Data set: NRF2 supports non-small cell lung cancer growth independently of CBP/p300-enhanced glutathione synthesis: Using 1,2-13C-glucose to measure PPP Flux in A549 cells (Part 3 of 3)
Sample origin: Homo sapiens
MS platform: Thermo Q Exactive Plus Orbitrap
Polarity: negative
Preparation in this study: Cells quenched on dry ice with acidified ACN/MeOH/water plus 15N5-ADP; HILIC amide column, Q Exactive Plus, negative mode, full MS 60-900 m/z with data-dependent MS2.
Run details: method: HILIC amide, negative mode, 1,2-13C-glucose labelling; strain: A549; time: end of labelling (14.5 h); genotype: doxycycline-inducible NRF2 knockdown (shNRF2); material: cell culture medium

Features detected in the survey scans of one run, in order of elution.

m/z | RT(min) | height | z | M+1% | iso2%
116.933 | 7.47 | 3.7e5 | - | - | -
116.968 | 7.47 | 9.4e4 | - | - | -
137.026 | 7.47 | 1.0e5 | - | - | -
116.933 | 7.48 | 4.3e5 | - | - | -
281.249 | 7.48 | 7.4e4 | - | - | -
99.924 | 7.49 | 1.5e5 | - | - | -
217.011 | 7.50 | 1.4e5 | - | - | -
169.876 | 7.50 | 1.1e5 | - | - | -
117.927 | 7.50 | 1.2e6 | - | - | -
125.899 | 7.50 | 1.7e5 | - | - | -
94.979 | 7.51 | 1.3e6 | - | - | -
114.935 | 7.51 | 9.2e5 | - | - | -
99.924 | 7.51 | 1.3e5 | - | - | -
142.019 | 7.51 | 2.8e5 | - | - | -
243.033 | 7.51 | 9.5e4 | - | - | -
60.019 | 7.52 | 2.1e5 | - | - | -
60.031 | 7.52 | 1.5e5 | - | - | -
116.923 | 7.52 | 9.0e4 | - | - | -
137.026 | 7.53 | 8.2e4 | - | - | -
94.979 | 7.53 | 1.3e6 | - | - | -
154.939 | 7.54 | 1.2e5 | - | - | -
172.885 | 7.54 | 7.3e4 | - | - | -
117.927 | 7.54 | 1.3e6 | - | - | -
123.901 | 7.54 | 5.4e5 | - | - | -
125.899 | 7.56 | 2.2e5 | - | - | -
134.046 | 7.57 | 5.4e5 | - | - | -
125.899 | 7.58 | 2.0e5 | - | - | -
116.968 | 7.58 | 1.0e5 | - | - | -
155.063 | 7.58 | 1.2e5 | - | - | -
96.968 | 7.59 | 8.1e5 | - | - | -
99.924 | 7.59 | 1.4e5 | - | - | -
173.031 | 7.59 | 7.3e4 | - | - | -
377.062 | 7.59 | 1.3e5 | - | - | -
116.933 | 7.60 | 4.0e5 | - | - | -
154.938 | 7.62 | 1.1e5 | - | - | -
172.883 | 7.62 | 7.0e4 | - | - | -
94.979 | 7.63 | 1.4e6 | - | - | -
125.899 | 7.63 | 2.2e5 | - | - | -
116.923 | 7.63 | 9.2e4 | - | - | -
116.933 | 7.64 | 4.8e5 | - | - | -
172.949 | 7.64 | 8.0e4 | - | - | -
96.968 | 7.64 | 6.9e5 | - | - | -
142.019 | 7.65 | 3.1e5 | - | - | -
155.062 | 7.65 | 9.0e4 | - | - | -
94.979 | 7.65 | 1.3e6 | 1 | 3 | -
207.069 | 7.65 | 7.2e4 | - | - | -
125.899 | 7.68 | 1.8e5 | - | - | -
116.886 | 7.68 | 9.7e4 | - | - | -
117.928 | 7.70 | 1.3e6 | - | - | -
125.899 | 7.70 | 2.0e5 | - | - | -
116.933 | 7.71 | 4.5e5 | - | - | -
155.063 | 7.71 | 1.2e5 | - | - | -
173.031 | 7.71 | 8.3e4 | - | - | -
61.019 | 7.72 | 1.8e5 | - | - | -
169.876 | 7.72 | 1.0e5 | - | - | -
114.935 | 7.73 | 9.9e5 | - | - | -
116.968 | 7.73 | 1.1e5 | - | - | -
96.968 | 7.73 | 7.6e5 | - | - | -
125.899 | 7.74 | 2.5e5 | - | - | -
154.940 | 7.75 | 9.6e4 | - | - | -
116.923 | 7.76 | 9.3e4 | - | - | -
172.949 | 7.76 | 8.3e4 | - | - | -
173.030 | 7.76 | 7.2e4 | - | - | -
169.876 | 7.76 | 1.1e5 | - | - | -
125.899 | 7.78 | 2.0e5 | - | - | -
134.046 | 7.80 | 6.0e5 | - | - | -
116.933 | 7.80 | 4.8e5 | - | - | -
155.062 | 7.84 | 1.1e5 | - | - | -
430.836 | 7.84 | 7.1e4 | - | - | -
116.923 | 7.85 | 8.8e4 | - | - | -
172.949 | 7.85 | 8.1e4 | - | - | -
114.935 | 7.86 | 1.1e6 | - | - | -
76.969 | 7.86 | 1.2e5 | - | - | -
154.938 | 7.86 | 1.2e5 | - | - | -
116.933 | 7.87 | 5.1e5 | - | - | -
116.886 | 7.87 | 9.8e4 | - | - | -
125.899 | 7.88 | 2.1e5 | - | - | -
154.940 | 7.89 | 9.7e4 | - | - | -
94.979 | 7.91 | 1.3e6 | - | - | -
116.923 | 7.92 | 7.9e4 | - | - | -
125.899 | 7.94 | 2.3e5 | - | - | -
94.979 | 7.95 | 1.3e6 | - | - | -
154.940 | 7.95 | 9.6e4 | - | - | -
96.968 | 7.95 | 7.2e5 | - | - | -
116.933 | 7.95 | 5.0e5 | - | - | -
76.969 | 7.95 | 1.3e5 | - | - | -
117.928 | 7.96 | 1.2e6 | - | - | -
99.924 | 7.97 | 1.2e5 | - | - | -
96.968 | 7.99 | 6.2e5 | - | - | -
